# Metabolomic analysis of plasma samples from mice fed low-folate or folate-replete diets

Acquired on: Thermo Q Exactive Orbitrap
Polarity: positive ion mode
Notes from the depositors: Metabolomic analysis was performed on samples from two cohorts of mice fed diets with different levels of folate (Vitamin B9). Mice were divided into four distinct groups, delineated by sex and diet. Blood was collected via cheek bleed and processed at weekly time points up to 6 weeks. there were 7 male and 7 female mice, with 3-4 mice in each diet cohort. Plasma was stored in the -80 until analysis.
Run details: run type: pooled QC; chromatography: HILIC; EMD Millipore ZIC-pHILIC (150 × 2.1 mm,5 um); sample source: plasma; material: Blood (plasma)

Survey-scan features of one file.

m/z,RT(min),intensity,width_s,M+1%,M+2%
167.034,18.63,5.6e4,41,-,-
275.164,18.63,5.4e4,7,-,-
231.124,18.63,4.6e4,27,-,-
153.132,18.63,4.1e4,11,-,-
284.867,18.65,7.2e4,31,-,-
213.160,18.65,6.8e4,120,-,-
146.165,18.65,4.2e4,12,-,-
98.060,18.65,4.0e4,13,-,-
141.066,18.67,5.2e4,18,-,-
154.086,18.67,5.2e4,15,-,-
208.155,18.67,4.6e4,12,-,-
152.071,18.67,4.4e4,10,-,-
457.271,18.69,7.4e4,30,-,-
324.859,18.69,6.7e4,22,-,-
202.918,18.69,6.1e4,28,-,-
140.082,18.69,4.5e4,7,-,-
200.128,18.69,4.3e4,8,-,-
213.094,18.71,2.1e5,51,-,-
277.095,18.71,7.5e4,42,-,-
308.885,18.71,6.8e4,54,-,-
142.123,18.71,5.4e4,18,-,-
143.082,18.71,4.8e4,13,-,-
212.014,18.73,1.4e5,11,-,-
461.139,18.73,1.2e5,42,-,-
228.232,18.73,6.2e4,48,-,-
434.830,18.73,4.5e4,19,-,-
167.107,18.76,8.3e4,88,-,-
193.159,18.76,5.5e4,19,-,-
218.908,18.76,5.3e4,7,-,-
114.066,18.76,4.6e4,6,-,-
135.107,18.78,1.1e5,21,-,-
128.082,18.78,9.1e4,278,-,-
239.149,18.78,4.1e4,15,-,-
135.097,18.80,1.1e5,23,-,-
168.102,18.80,5.1e4,11,-,-
280.162,18.80,4.2e4,8,-,-
218.896,18.82,1.1e5,35,-,-
212.079,18.82,8.4e4,21,-,-
183.102,18.82,5.8e4,28,-,-
79.021,18.82,5.8e4,105,-,-
250.037,18.82,5.7e4,10,-,-
169.122,18.82,5.6e4,34,-,-
235.169,18.82,4.0e4,11,-,-
209.069,18.84,1.5e5,96,-,-
212.175,18.84,1.3e5,10,-,-
371.315,18.86,6.5e4,24,-,-
171.100,18.86,6.3e4,38,-,-
312.900,18.86,5.4e4,23,-,-
140.118,18.86,5.3e4,41,-,-
125.096,18.86,5.0e4,25,-,-
169.097,18.86,4.5e4,25,-,-
180.102,18.86,4.2e4,12,-,-
173.081,18.86,4.1e4,8,-,-
215.103,18.88,5.5e4,81,-,-
229.199,18.88,5.1e4,22,-,-
159.113,18.88,4.5e4,15,-,-
212.075,18.90,5.9e4,16,-,-
252.997,18.90,5.8e4,71,-,-
268.893,18.92,1.1e5,81,-,-
128.071,18.92,8.0e4,108,-,-
212.109,18.94,1.7e5,108,-,-
198.113,18.94,8.5e4,88,-,-
172.097,18.94,7.6e4,110,-,-
252.025,18.94,7.0e4,64,-,-
673.229,18.94,6.4e4,99,-,-
102.013,18.94,4.8e4,10,-,-
452.321,18.96,6.0e4,11,-,-
304.248,18.96,4.5e4,12,-,-
153.091,18.98,5.5e4,21,-,-
98.984,18.98,4.7e4,10,-,-
100.112,19.00,5.6e4,62,-,-
141.066,19.00,4.7e4,27,-,-
181.939,19.02,7.9e4,38,-,-
169.134,19.02,7.3e4,88,-,-
322.910,19.02,5.3e4,62,-,-
401.247,19.02,5.2e4,13,-,-
240.142,19.04,9.8e4,94,-,-
133.086,19.04,9.2e4,422,-,-
380.874,19.04,6.0e4,15,-,-
162.076,19.04,6.0e4,103,-,-
192.131,19.04,5.3e4,10,-,-
135.107,19.06,1.3e5,57,-,-
166.975,19.06,1.0e5,79,-,-
292.908,19.06,6.2e4,53,-,-
123.117,19.06,5.5e4,19,-,-
81.045,19.06,5.1e4,24,-,-
127.112,19.06,4.8e4,10,-,-
142.086,19.10,9.5e4,58,-,-
344.892,19.10,5.5e4,8,-,-
106.086,19.10,4.6e4,7,-,-
460.823,19.12,7.1e4,63,-,-
164.930,19.12,5.4e4,29,-,-
242.915,19.12,4.5e4,12,-,-
194.118,19.14,2.6e5,102,-,-
156.102,19.14,7.6e4,105,-,-
152.071,19.14,7.5e4,34,-,-
100.039,19.14,6.7e4,110,-,-
390.877,19.14,6.5e4,80,-,-
160.097,19.14,6.4e4,80,-,-
118.065,19.14,4.5e4,16,-,-
99.055,19.16,7.1e4,107,-,-
109.076,19.16,7.0e4,73,-,-
212.077,19.16,6.9e4,8,-,-
158.081,19.16,6.8e4,86,-,-
229.199,19.16,5.4e4,19,-,-
139.075,19.16,4.9e4,7,-,-
120.056,19.16,4.5e4,21,-,-
142.098,19.16,4.5e4,36,-,-
226.937,19.18,7.9e4,80,-,-
213.123,19.18,7.0e4,111,-,-
200.164,19.18,4.9e4,30,-,-
441.297,19.18,4.2e4,12,-,-
202.922,19.20,2.2e5,76,-,-
212.115,19.20,7.7e4,70,-,-
102.013,19.20,6.1e4,53,-,-
290.906,19.20,5.8e4,42,-,-
183.102,19.20,5.4e4,12,-,-
125.096,19.20,5.3e4,21,-,-
356.856,19.20,3.9e4,7,-,-
135.096,19.22,1.1e5,31,-,-
212.164,19.22,6.7e4,17,-,-
234.065,19.22,4.6e4,6,-,-
166.086,19.22,4.0e4,13,-,-
252.056,19.22,3.8e4,8,-,-
250.178,19.24,6.5e4,38,-,-
200.128,19.24,4.2e4,17,-,-
422.866,19.26,8.9e4,64,-,-
161.096,19.26,7.9e4,115,-,-
199.144,19.26,6.6e4,82,-,-
190.108,19.26,6.4e4,69,-,-
186.944,19.28,1.6e5,79,-,-
158.118,19.28,6.5e4,84,-,-
202.934,19.28,6.0e4,63,-,-
193.159,19.28,5.9e4,38,-,-
293.934,19.28,4.5e4,12,-,-
135.106,19.30,1.1e5,38,-,-
244.933,19.30,7.5e4,70,-,-
360.864,19.30,5.5e4,73,-,-
120.972,19.30,4.9e4,10,-,-
239.149,19.30,4.7e4,8,-,-
102.091,19.32,6.6e4,111,-,-
362.898,19.32,5.8e4,29,-,-
208.155,19.32,5.2e4,35,-,-
112.076,19.32,3.9e4,17,-,-
401.247,19.34,4.4e4,11,-,-
212.011,19.36,1.6e5,30,-,-
219.174,19.36,1.2e5,134,-,-
84.044,19.36,8.6e4,260,-,-
139.018,19.36,7.6e4,96,-,-
400.885,19.36,7.3e4,64,-,-
212.079,19.36,7.2e4,10,-,-
130.032,19.36,5.9e4,13,-,-
183.102,19.36,5.6e4,40,-,-
235.076,19.36,5.3e4,21,-,-
300.897,19.36,4.5e4,11,-,-
135.096,19.38,1.2e5,16,-,-
141.051,19.38,7.4e4,97,-,-
143.082,19.38,6.9e4,62,-,-
227.103,19.38,6.3e4,30,-,-
166.123,19.38,6.3e4,92,-,-
220.182,19.38,6.2e4,59,-,-
110.060,19.38,4.6e4,17,-,-
139.087,19.38,4.5e4,19,-,-
110.071,19.38,4.1e4,21,-,-
123.081,19.40,5.0e4,46,-,-
212.178,19.42,1.7e5,67,-,-
218.936,19.42,5.7e4,63,-,-
413.266,19.44,5.8e4,70,-,-
371.315,19.44,4.6e4,7,-,-
118.065,19.44,4.2e4,8,-,-
117.066,19.44,3.8e4,10,-,-
441.297,19.46,6.3e4,38,-,-
135.109,19.46,5.6e4,6,-,-
192.131,19.46,4.8e4,38,-,-
376.900,19.46,4.7e4,11,-,-
169.122,19.46,4.2e4,5,-,-
198.149,19.46,4.2e4,11,-,-
218.949,19.48,6.6e4,80,-,-
136.950,19.50,8.7e4,77,-,-
121.029,19.50,6.1e4,17,-,-
300.885,19.50,6.1e4,68,-,-
140.959,19.50,5.8e4,53,-,-
171.100,19.50,5.6e4,34,-,-
200.165,19.50,4.4e4,5,-,-
237.076,19.50,4.1e4,23,-,-
155.118,19.50,3.8e4,10,-,-
135.096,19.54,1.2e5,23,-,-
203.053,19.54,6.3e4,61,-,-
393.290,19.54,6.2e4,87,-,-
96.957,19.56,9.3e4,64,-,-
167.034,19.56,6.8e4,30,-,-
119.086,19.56,6.1e4,86,-,-
109.076,19.56,5.5e4,33,-,-
114.055,19.56,5.4e4,75,-,-
81.045,19.56,4.7e4,11,-,-
273.960,19.58,1.0e5,59,-,-
278.903,19.58,8.2e4,68,-,-
168.102,19.58,6.1e4,51,-,-
223.096,19.58,5.0e4,11,-,-
212.081,19.60,1.7e5,23,-,-
274.932,19.60,1.1e5,59,-,-
382.876,19.60,7.3e4,59,-,-
234.089,19.60,6.0e4,41,-,-
447.160,19.60,5.7e4,8,-,-
167.082,19.60,5.5e4,40,-,-
142.098,19.60,4.6e4,21,-,-
404.858,19.60,4.4e4,21,-,-
154.086,19.62,6.4e4,67,-,-
120.972,19.62,6.0e4,33,-,-
159.113,19.62,5.5e4,11,-,-
127.112,19.62,5.3e4,24,-,-
130.032,19.62,4.3e4,21,-,-
275.104,19.64,6.1e4,41,-,-
250.178,19.64,5.7e4,24,-,-
452.881,19.66,1.6e5,52,-,-
182.085,19.66,1.0e5,46,-,-
212.127,19.66,8.5e4,103,-,-
153.091,19.66,7.3e4,51,-,-
296.051,19.66,7.3e4,80,-,-
98.071,19.66,5.2e4,30,-,-
76.076,19.66,4.3e4,16,-,-
149.060,19.68,1.1e5,153,-,-
446.168,19.68,9.6e4,59,-,-
362.898,19.68,5.9e4,16,-,-
126.091,19.68,5.2e4,11,-,-
160.967,19.68,5.0e4,30,-,-
229.199,19.68,4.6e4,27,-,-
151.087,19.68,4.6e4,22,-,-
155.082,19.68,4.5e4,15,-,-
222.113,19.68,3.9e4,11,-,-
137.096,19.70,8.0e4,110,-,-
144.993,19.70,7.4e4,56,-,-
353.207,19.70,7.3e4,102,-,-
280.162,19.70,6.5e4,62,-,-
334.961,19.70,4.8e4,24,-,-
216.067,19.70,4.7e4,51,-,-
344.891,19.70,4.6e4,10,-,-
97.076,19.70,4.4e4,13,-,-
162.929,19.72,1.5e5,74,-,-
297.960,19.72,1.2e5,67,-,-
202.069,19.72,8.6e4,65,-,-
396.916,19.72,6.6e4,61,-,-
153.132,19.72,4.8e4,44,-,-
290.906,19.72,4.7e4,29,-,-
137.071,19.72,4.4e4,11,-,-
177.055,19.72,4.0e4,17,-,-
82.014,19.74,7.3e4,94,-,-
352.909,19.74,6.9e4,56,-,-
447.347,19.74,5.9e4,36,-,-
179.990,19.74,5.6e4,41,-,-
563.996,19.74,5.0e4,36,-,-
140.972,19.74,4.0e4,18,-,-
335.158,19.76,7.5e4,67,-,-
139.112,19.76,6.5e4,75,-,-
212.164,19.76,6.0e4,16,-,-
195.088,19.76,5.2e4,56,-,-
195.099,19.76,4.2e4,10,-,-
438.841,19.78,1.4e5,74,-,-
261.121,19.78,1.3e5,73,-,-
378.874,19.78,9.3e4,79,-,-
371.315,19.78,7.9e4,13,-,-
169.122,19.78,6.0e4,23,-,-
169.086,19.78,5.9e4,50,-,-
198.001,19.80,1.7e5,59,-,-
316.188,19.80,7.2e4,69,-,-
200.128,19.80,5.1e4,30,-,-
280.983,19.80,4.0e4,13,-,-
223.096,19.80,3.8e4,17,-,-
221.017,19.82,5.0e4,17,-,-
256.934,19.82,4.7e4,12,-,-
116.016,19.82,4.6e4,11,-,-
141.066,19.82,3.9e4,18,-,-
135.097,19.84,1.1e5,13,-,-
170.118,19.84,7.8e4,118,-,-
293.934,19.84,6.1e4,34,-,-
181.097,19.84,4.6e4,12,-,-
173.081,19.84,4.6e4,15,-,-
123.040,19.86,2.2e5,105,-,-
378.900,19.86,1.2e5,44,-,-
274.994,19.86,8.7e4,53,-,-
100.112,19.86,5.5e4,30,-,-
486.020,19.86,4.3e4,30,-,-
147.102,19.86,4.3e4,13,-,-
375.937,19.88,1.3e5,58,-,-
406.203,19.88,1.0e5,74,-,-
212.112,19.88,9.0e4,7,-,-
116.115,19.88,5.8e4,34,-,-
274.057,19.88,4.8e4,11,-,-
105.954,19.88,4.3e4,11,-,-
212.015,19.91,1.7e5,11,-,-
135.107,19.91,1.1e5,13,-,-
304.899,19.91,8.1e4,71,-,-
160.097,19.91,5.5e4,8,-,-
300.897,19.91,5.2e4,10,-,-
125.096,19.91,4.9e4,24,-,-
140.118,19.91,4.8e4,7,-,-
351.937,19.93,2.1e5,58,26,-
311.945,19.93,1.4e5,56,-,-
120.024,19.93,1.4e5,75,-,-
135.097,19.93,1.3e5,23,-,-
234.065,19.93,7.9e4,39,-,-
124.039,19.93,6.1e4,59,-,-
121.028,19.93,5.5e4,7,-,-
142.123,19.93,5.0e4,16,-,-
228.232,19.93,4.6e4,27,-,-
252.144,19.93,4.4e4,8,-,-
89.079,19.93,4.4e4,15,-,-
400.856,19.93,4.3e4,17,-,-
241.155,19.95,2.0e5,114,-,-
274.944,19.95,1.8e5,65,-,-
352.921,19.95,1.6e5,52,-,-
97.991,19.95,1.6e5,97,-,-
119.040,19.95,1.2e5,67,-,-
155.990,19.95,5.7e4,27,-,-
371.315,19.95,5.3e4,6,-,-
152.071,19.95,5.2e4,15,-,-
225.123,19.95,5.2e4,10,-,-
125.090,19.95,4.6e4,7,-,-
563.996,19.95,4.3e4,8,-,-
136.108,19.95,4.0e4,6,-,-
296.926,19.97,1.7e5,74,-,-
212.082,19.97,1.4e5,10,-,-
197.017,19.97,1.1e5,57,-,-
96.064,19.97,8.9e4,205,-,-
384.221,19.97,8.3e4,120,-,-
166.144,19.97,4.6e4,10,-,-
112.076,19.97,4.3e4,11,-,-
164.930,19.97,4.3e4,16,-,-
137.071,19.97,4.0e4,6,-,-
256.984,19.99,8.9e4,12,-,-
100.024,19.99,6.6e4,80,-,-
113.090,19.99,4.5e4,7,-,-
127.050,19.99,4.4e4,7,-,-
219.983,19.99,4.2e4,13,-,-
1080.694,24.95,4.0e4,2,-,-
1082.595,26.88,4.7e4,1,-,-
1089.283,27.02,4.5e4,3,-,-
1091.412,27.03,4.3e4,2,-,-
1082.671,27.04,4.8e4,1,-,-
1091.295,27.08,5.3e4,2,-,-
1028.100,27.09,4.8e4,2,-,-
1019.213,27.10,3.8e4,1,-,-
1092.039,27.11,4.4e4,2,-,-
1050.373,27.12,5.5e4,2,-,-
1091.533,27.12,4.0e4,2,-,-
1070.926,27.14,6.1e4,2,-,-
1043.967,27.16,4.1e4,1,-,-
1091.261,27.16,4.2e4,2,-,-
1078.845,27.17,4.5e4,3,-,-
1091.030,27.18,4.3e4,1,-,-
1071.477,27.18,6.5e4,2,-,-
1039.127,27.19,4.6e4,2,-,-
1070.928,27.21,5.5e4,3,-,-
1089.409,27.21,5.9e4,2,-,-
1077.058,27.21,5.7e4,2,-,-
1081.037,27.22,4.8e4,2,-,-
1078.590,27.22,4.7e4,2,-,-
1062.920,27.22,3.8e4,1,-,-
1093.759,27.22,3.7e4,2,-,-
1070.713,27.23,3.9e4,1,-,-
1044.375,27.24,3.8e4,2,-,-
1040.712,27.25,5.1e4,2,-,-
1098.555,27.25,5.0e4,1,-,-
1096.192,27.25,4.4e4,2,-,-
1096.615,27.25,4.2e4,4,-,-
1084.401,27.26,5.4e4,4,-,-
1072.948,27.26,5.3e4,3,-,-
1079.319,27.27,6.9e4,2,-,-
1017.648,27.27,3.7e4,3,-,-
1087.115,27.27,5.1e4,2,-,-
1081.973,27.27,4.4e4,2,-,-
1087.189,27.28,5.0e4,3,-,-
1097.810,27.28,4.1e4,2,-,-
1063.736,27.28,4.1e4,1,-,-
1081.084,27.29,4.7e4,2,-,-
1098.734,27.29,4.2e4,2,-,-
1089.531,27.29,4.6e4,3,-,-
1029.962,27.29,4.5e4,2,-,-
1090.811,27.30,3.9e4,2,-,-
1024.154,27.30,4.1e4,3,-,-
1084.364,27.31,4.1e4,2,-,-
1077.506,27.32,5.4e4,2,-,-
1084.989,27.32,3.8e4,2,-,-
1084.758,27.32,4.5e4,2,-,-
1080.918,27.32,4.2e4,2,-,-
1057.656,27.33,5.6e4,2,-,-
1061.260,27.33,4.3e4,2,-,-
1043.124,27.34,6.0e4,2,-,-
1095.459,27.34,4.5e4,1,-,-
1089.283,27.34,4.1e4,3,-,-
1026.125,27.35,5.1e4,2,-,-
1011.953,27.35,4.9e4,1,-,-
1089.659,27.35,4.5e4,3,-,-
1093.042,27.35,3.9e4,3,-,-
1062.345,27.36,4.0e4,2,-,-
1065.487,27.37,5.8e4,2,-,-
1097.377,27.37,5.4e4,1,-,-
1056.752,27.37,4.2e4,2,-,-
1076.311,27.37,4.1e4,3,-,-
1042.236,27.37,3.7e4,2,-,-
